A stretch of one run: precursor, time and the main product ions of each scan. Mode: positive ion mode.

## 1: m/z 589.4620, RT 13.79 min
       M/Z          I
  105.0674         29
  143.0959         38
  151.1039         15
  155.1267         16
  180.1444         18
  222.0930         19
  224.9066         14
  263.2393         20
  266.1606         49
  277.2125        100
  278.2237         41
  295.2293         14
  327.3174         18
  383.2893         14
  408.3898         18
  431.3874         14
  449.2955         17
  450.2892         14
  462.9884         38
  543.5607         17
  546.0616         15
  561.4941         18

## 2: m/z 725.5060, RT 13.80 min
       M/Z          I
  101.0916          1
  117.0828          1
  131.0451          1
  206.1399          3
  231.0956          1
  279.0696          2
  282.0595          2
  388.2374          1
  417.7751          2
  439.3006          1
  445.6558          2
  483.2750          1
  483.3178          2
  495.8279          2
  504.4068          1
  508.3239          2
  518.1478          1
  541.3356          1
  553.8690          2
  555.3450          1
  609.3583          2
  626.5550          1
  680.3736          2
  681.5550          1
  685.4543          5
  686.4431          2
  708.1218          1
  725.5157        100

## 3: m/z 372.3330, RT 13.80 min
       M/Z          I
   69.0707         18
   79.0572         23
   95.0896         28
  117.0671         20
  125.0960         19
  127.0795         18
  158.1095         46
  161.0474         15
  189.1689         26
  257.0454         15
  266.9937         15
  272.1523         19
  286.2689         20
  299.1791         17
  331.2417         18
  339.1705         16
  355.2539         41
  372.3299        100

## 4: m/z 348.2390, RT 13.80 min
       M/Z          I
  142.0811         57
  147.1116         54
  152.1058         83
  157.0900         54
  158.0548         51
  159.1159         57
  191.0920         69
  198.1325         60
  234.0451         51
  234.1318        100
  235.1384         69
  245.1788         54
  331.2083         51

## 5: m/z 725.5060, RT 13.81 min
       M/Z          I
  158.1192          2
  169.1234          2
  171.1364          1
  198.1523          2
  226.0773          2
  264.1494          2
  284.2456          2
  321.1919          1
  356.9016          2
  379.7368          3
  383.2733          2
  394.2458          2
  483.2807          2
  483.3024          2
  484.3001          2
  515.3436          2
  561.3552          1
  571.4866          1
  620.5406          4
  626.3895          3
  665.7918          2
  681.4503          2
  682.4839          1
  685.4268          2
  685.4461          3
  693.5320          1
  708.6262          2
  709.5879          4
  725.5143        100

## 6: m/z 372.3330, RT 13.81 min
       M/Z          I
   69.0719         18
   71.0892         70
   81.0694         16
   96.0964         17
  119.0904         19
  121.0221         17
  161.0445         26
  169.0968         17
  177.0903         18
  178.0815         18
  189.0708         18
  190.1623         37
  230.1572         44
  253.2036         21
  257.1354         18
  260.2128         20
  286.2499         17
  290.2523         18
  299.1801         25
  312.3024         18
  328.1990         16
  338.2436         21
  356.0785         20
  372.3318        100

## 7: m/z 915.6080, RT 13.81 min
       M/Z          I
  143.0978          1
  298.2020          1
  407.2454          1
  537.8680          2
  560.2407          1
  578.7273          1
  580.0861          1
  588.5028          1
  590.8703          3
  619.4634          1
  621.2256          1
  636.5282          1
  713.5272          1
  716.2087          2
  787.5307          2
  913.6841          1
  915.6080        100

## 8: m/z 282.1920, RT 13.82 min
       M/Z          I
   81.0745         38
  134.0974        100
  170.1022          9
  200.1096         10
  212.1321          7
  240.2604          9
  242.0132          8
  265.1803          7
  277.2035         13

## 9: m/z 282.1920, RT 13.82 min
       M/Z          I
   93.0649         12
   95.0560          9
  111.1070          6
  119.0750          8
  134.0972        100
  135.0967          7
  176.0727          7
  180.0777         11
  200.1960          6
  201.0490          7
  201.1995          7
  203.0605          6
  204.0589          6
  210.1250          6
  211.1390         51
  241.1143          6
  267.1210          7
  267.1720          6

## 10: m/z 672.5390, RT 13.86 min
       M/Z          I
  123.9355         38
  131.0720         66
  133.0848         49
  159.1008         38
  177.1100         40
  194.1122         43
  209.1178         57
  235.0988         53
  245.1524         43
  334.2300         81
  345.2431         43
  364.2460         43
  377.3721         45
  459.2895         70
  460.2776         38
  492.2310         60
  502.8945         38
  504.4034         62
  546.3880         53
  603.7250         62
  608.4106         43
  631.9874         70
  637.6006         51
  644.3777         62
  654.2327         38
  654.5391        100
  658.7377         38

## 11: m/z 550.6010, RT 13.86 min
       M/Z          I
   70.0637         34
  119.0842         34
  123.1199         40
  139.0757         38
  150.1414         31
  224.1667         41
  244.2293         55
  254.1495         45
  290.0423         33
  322.2415         31
  335.2123         45
  335.2693         41
  351.3339         31
  383.1673         34
  395.3284         36
  409.7710         34
  439.2078         33
  495.2690         36
  505.4676         55
  509.4362         34
  533.3024         34
  533.5445        100

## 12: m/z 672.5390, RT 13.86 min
       M/Z          I
   93.0712         19
  104.0630         20
  131.0697         14
  133.0857         15
  200.9604         15
  207.1445         15
  217.1243         15
  249.2207         18
  274.2128         20
  291.2143         17
  316.2185         16
  325.7815         29
  336.3282         17
  349.1412         18
  383.2519         16
  419.2809         18
  459.2750         15
  536.0771         14
  590.5469         36
  636.6055         33
  670.9238         22
  672.5303        100

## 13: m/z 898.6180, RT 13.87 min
       M/Z          I
  117.0873          3
  168.1394          3
  196.1276          4
  215.1111          3
  215.1281          7
  243.1592          3
  243.1696          5
  399.3035          4
  412.3050          4
  427.2950         14
  525.3638         11
  528.3192          4
  541.3532          4
  562.2426          4
  613.3989          4
  622.4120          4
  660.4626          4
  685.0563          4
  705.0894          4
  737.5010          4
  740.4752          6
  741.4811         11
  808.5621          4
  816.9631          6
  825.5472         60
  825.5759         16
  826.5533         52
  826.5799         29
  836.5564         10
  853.5515        100
  853.5777         39
  854.5425         14
  854.5684         25
  874.0436          9
  880.6667          4
  898.6255         25

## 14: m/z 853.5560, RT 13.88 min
       M/Z          I
  188.1085          6
  196.1346         15
  214.1399          5
  214.1479          5
  301.1684          9
  381.2739         15
  399.2820         13
  409.2847          5
  410.2719          6
  427.2819         29
  428.3488          5
  527.3253          7
  567.6682         12
  584.5413          5
  594.3959         11
  612.4105         11
  612.4299         19
  612.4519         12
  613.4380         47
  615.1830          7
  638.4283         15
  640.4243         25
  718.6065          7
  727.5365         11
  740.4719         33
  741.4702         15
  747.6354          6
  754.4855          8
  807.5497         24
  807.5767         10
  808.5557         13
  825.5129         11
  825.5551        100
  825.5902         22
  826.5571         71
  826.5885         37

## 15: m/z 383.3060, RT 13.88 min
       M/Z          I
   81.0653         32
   81.0696         43
   90.0422         36
  107.0921         59
  117.8503         37
  137.1291         31
  143.0823         39
  147.0835         31
  149.0953         31
  150.1370         54
  152.1479         34
  159.1163         31
  161.0904         34
  163.1407         39
  169.0989         44
  178.0688         88
  179.0676         32
  188.1138         34
  215.0208         56
  226.1685         41
  243.2347         39
  245.1969         41
  256.2102         56
  270.2015         32
  283.2676         34
  295.2086        100
  295.2376         31
  312.2387         49
  323.2670         36
  343.1398         42

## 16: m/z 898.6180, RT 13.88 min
       M/Z          I
  173.1497          5
  235.1777          6
  295.2196          5
  301.7292          8
  410.2908          9
  427.2838         17
  527.3354          5
  531.9064         10
  594.3875          4
  603.4078          5
  612.4010          6
  612.4338         10
  613.4283          9
  623.4036         12
  640.4264          7
  641.4109         10
  687.0064          6
  740.4528          6
  740.4826         23
  741.4951         10
  755.4829          5
  757.3253          8
  771.4580          5
  807.5316          7
  808.5759          8
  825.5513         71
  825.5742         34
  826.5575         29
  826.5920          8
  827.5765          9
  835.5703         12
  836.5274         13
  836.5575         11
  853.5140          5
  853.5524        100
  854.5529         84

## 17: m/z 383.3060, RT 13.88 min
       M/Z          I
   57.0653         41
   69.0707         26
   96.0844         34
   97.0996         35
  111.0437         53
  111.1191         62
  117.0723         32
  123.0442         26
  125.1354         37
  149.0617         88
  159.0365         35
  161.1045        100
  176.0931         50
  193.0763         26
  207.1035         56
  217.1876         31
  227.0956         31
  245.1887         46
  247.2387         26
  258.1750         26
  259.3188         32
  260.2006         32
  273.2198         31
  277.1379         32
  281.1667         34
  309.1320         34
  311.2704         31
  321.1601         49
  368.0799         35

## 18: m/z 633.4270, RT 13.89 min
       M/Z          I
  166.1204         62
  174.1338         90
  355.2948         86
  438.3576         72
  445.3672         83
  449.0527         72
  489.8700         65
  497.3155         72
  506.9917         83
  533.3362         62
  563.3768         62
  589.3594         62
  592.5159         83
  593.4302         69
  597.3751        100
  597.6087         69
  629.3732         65

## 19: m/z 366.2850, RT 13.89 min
       M/Z          I
  109.1075         39
  110.1064         63
  122.1089         52
  150.0650         54
  163.1426         41
  181.0858         76
  190.1807         74
  207.1814         39
  247.2249         43
  247.2387         39
  257.1816         48
  284.2940         41
  294.1160         83
  297.0797         48
  324.9794         48
  325.9938         54
  366.2801        100

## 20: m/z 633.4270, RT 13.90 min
       M/Z          I
   83.0851         36
  133.0871         38
  156.1377         64
  177.1829         36
  218.9980         45
  330.0768         36
  345.2412         35
  360.1528         36
  361.3832         45
  369.3280         45
  405.2927         44
  430.7914         33
  489.4203         33
  503.4362         33
  572.4692         60
  597.5256        100

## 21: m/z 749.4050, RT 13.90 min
       M/Z          I
  381.9710          3
  429.3657          2
  448.7508          2
  484.2745          2
  583.4355          3
  607.4147          4
  621.4195          2
  621.6190          2
  665.5225          3
  666.2174          2
  669.6049          2
  684.4200          2
  687.4631          4
  687.5997          3
  708.5676         10
  709.5803          4
  729.0061          3
  749.4156        100

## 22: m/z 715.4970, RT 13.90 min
       M/Z          I
  145.0710         10
  206.0952         12
  242.1988         11
  244.1553         10
  291.1923          9
  322.6947         11
  355.6679          9
  414.3217         10
  480.4291          9
  484.8730         40
  497.6794         11
  503.4391         10
  517.3099          9
  533.3391         13
  558.1497         14
  564.3841          9
  586.3909          9
  623.4689          9
  631.4306         19
  631.4568         12
  647.4194         11
  671.4082          9
  674.5306         10
  680.5564         14
  701.8577         11
  705.9590         12
  715.4964        100

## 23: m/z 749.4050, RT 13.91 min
       M/Z          I
  157.1238          3
  161.9991          2
  177.1176          3
  239.2415          5
  291.2272          3
  295.1894          2
  349.2650          4
  422.0958          3
  422.3444          2
  483.3665          2
  551.3080          2
  558.4257          3
  590.0752          2
  629.4614          3
  662.5800          2
  705.4890          3
  709.5704          3
  714.0300          2
  714.3437          2
  721.6682          3
  732.5255          2
  749.4061        100

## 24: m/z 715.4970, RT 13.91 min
       M/Z          I
  123.1108         61
  177.1118         64
  218.1536         58
  225.1900         76
  263.0470         76
  283.1899         55
  303.2337         55
  305.1558         55
  323.1958         64
  329.3256         58
  383.3333         58
  414.3845         61
  492.1081         64
  542.3673         61
  556.3366        100
  578.3582         79
  611.8162         88
  648.4918         97
  674.9156         61
  699.9711         70

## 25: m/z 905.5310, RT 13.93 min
       M/Z          I
   95.0896          5
  118.1046         15
  291.2126          4
  355.0602          4
  429.0854          6
  434.3345          3
  495.3476          4
  595.0583          6
  600.0502          5
  630.5012          7
  673.3743          3
  687.4208          3
  782.5471          9
  786.8475          4
  806.4139          3
  808.5691          3
  865.5045          4
  905.5290        100

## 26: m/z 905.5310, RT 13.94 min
       M/Z          I
  289.1940          4
  407.3087          4
  416.2309          5
  452.8398          5
  561.6441          5
  563.3895          4
  575.5024          4
  652.7126          4
  653.5735          4
  718.4024          6
  823.5320          5
  846.9824          4
  864.9870          9
  889.6547          4
  905.5216        100

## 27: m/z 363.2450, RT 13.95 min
       M/Z          I
   91.0530         38
  109.1068         40
  117.0716         57
  142.9391         53
  162.0469         43
  163.0573         83
  163.0700         53
  177.0909         36
  191.0895         34
  227.1122        100
  251.0943         38
  263.1269         45
  271.2440         43
  278.1923         34
  295.2477         58
  305.1778         57
  322.1838         40
  348.2060         38
  359.3410         38

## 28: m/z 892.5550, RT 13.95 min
       M/Z          I
  216.1395         15
  230.1344          4
  243.1539          6
  283.2760          6
  492.4122          6
  556.3658          6
  556.3853          5
  593.5168          5
  597.3765          5
  673.4897         16
  778.5192          4
  782.4876          9
  805.4960          5
  876.2305          5
  877.2428          4
  892.5682        100

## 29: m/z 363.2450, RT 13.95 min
       M/Z          I
   81.0678         30
  139.1169         30
  149.0374         40
  149.0457         44
  150.0444         25
  151.0578         26
  156.0552         25
  159.1129         23
  163.0612        100
  163.0860         23
  165.0767         55
  167.0658         23
  191.0865         25
  193.1075         36
  202.1839         45
  203.0955         24
  208.1062         24
  233.1362         23
  237.9999         25
  249.1103         23
  261.1659         30
  321.3160         25
  336.1789         23
  345.3110         23
  357.4186         25

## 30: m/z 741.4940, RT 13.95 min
       M/Z          I
  244.1621          5
  257.1515          6
  281.0405          5
  388.8647         18
  438.2718          9
  489.2914          6
  543.3843         10
  546.3996          5
  564.4755          8
  628.0403          5
  661.5358          5
  715.5157          6
  720.4888          5
  724.4924          7
  741.4954        100

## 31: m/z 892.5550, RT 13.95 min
       M/Z          I
  166.0905          8
  267.0151          5
  307.2355          5
  311.2859         12
  385.1662          6
  434.1498          4
  586.3418          4
  587.4820          8
  617.5448          6
  706.7856          5
  765.8671          4
  779.3679          4
  780.4880          4
  808.4218          4
  849.3856          4
  849.5436          5
  867.2679          4
  875.2485          4
  877.2384          4
  881.0958          4
  892.5632        100

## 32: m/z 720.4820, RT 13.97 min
       M/Z          I
  109.0991          6
  117.0900          6
  157.1202          5
  178.8535         12
  188.1061          7
  227.8703          6
  239.1494          8
  245.0378          5
  248.9929          5
  255.1125          5
  255.1594          5
  297.2718          5
  297.2893          9
  299.2671          6
  337.1238          6
  380.3073         13
  426.4230          5
  435.1406          6
  463.1171          5
  475.2603          7
  487.2834          6
  493.2614          8
  503.4154          5
  557.4418          5
  561.5168         10
  635.4075         11
  639.4697          7
  661.4623          6
  663.9561          5
  666.5966         11
  720.4926        100

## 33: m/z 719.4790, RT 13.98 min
       M/Z          I
  222.0797         28
  239.1404         51
  293.2504         27
  380.2325         20
  386.0417        100
  397.2845         37
  399.7817         20
  423.3090         21
  435.2788         20
  437.2759         22
  569.4161         29
  635.4839         20

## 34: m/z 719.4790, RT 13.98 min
       M/Z          I
  103.0352          1
  157.1150          2
  234.1756          2
  236.1596          2
  333.9509          3
  337.2878          1
  363.2188          2
  363.2683          1
  397.2209          2
  400.2621          1
  438.3260          3
  517.4506          2
  531.7019          2
  543.6351          2
  587.2041          2
  592.3965          2
  640.4391          2
  658.6886          1
  678.9512          2
  679.3794          2
  701.5826          2
  719.4896        100

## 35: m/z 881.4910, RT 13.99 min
       M/Z          I
  296.0952          4
  315.2171          4
  325.2246          4
  337.2677          3
  397.0844          5
  491.2325          3
  491.3003          5
  599.4099          4
  631.1720          6
  683.5392          4
  837.1384          3
  847.6483          4
  864.6496          5
  881.4809        100
  881.5035         38

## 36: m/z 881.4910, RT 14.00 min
       M/Z          I
  242.1091          7
  261.1477          6
  435.4439          5
  460.3816          5
  470.4886         11
  505.2978          8
  512.1403          6
  575.4717         13
  585.4378          5
  589.8768          5
  761.5435          6
  826.4308          6
  881.4842        100

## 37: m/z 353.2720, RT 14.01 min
       M/Z          I
  105.0677         54
  105.0750         66
  109.0975         32
  119.0825         73
  145.1075        100
  150.0983         61
  170.9977         43
  191.0745         32
  192.1041         80
  201.1703         39
  202.0506         66
  208.2016         32
  241.0942         48
  249.8212         59
  267.0131         48
  271.2235         45
  296.1605         37
  322.8573         39
  325.3648         37
  326.2917         41

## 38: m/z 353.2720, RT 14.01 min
       M/Z          I
   83.0848         46
  150.0883         62
  153.0902         51
  192.0986        100
  215.1586         62
  221.0703         49
  230.1215         97
  241.0942         46
  245.0133         46
  283.1433         62
  293.1623         59
  311.2476         46
  353.2744         51

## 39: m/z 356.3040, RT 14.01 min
       M/Z          I
   88.0840         52
  119.0875         30
  190.1583         37
  225.8342         29
  256.2140         44
  267.9919        100
  271.1430         37
  274.0917         40
  296.1763         44
  297.2666         32
  306.0093         30
  356.2996         30

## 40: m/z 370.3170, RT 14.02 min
       M/Z          I
   74.0987         33
  105.0719         52
  137.1444         75
  147.0620         35
  167.0818         97
  171.1168         32
  184.0679         52
  186.1299         65
  201.0509         37
  203.0911         38
  230.1810         33
  255.1169         33
  256.2211         44
  265.0370         37
  266.9908        100
  282.0629         46
  285.1898         57
  286.8744         29
  313.2564         37
  353.2176         32
  370.3173         98

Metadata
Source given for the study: cover crops
Preparation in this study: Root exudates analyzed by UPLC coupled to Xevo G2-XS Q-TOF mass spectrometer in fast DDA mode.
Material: root exudate
Dataset: CoverCrop RootExudates LCMS/MS DDA
Tags: cover crops
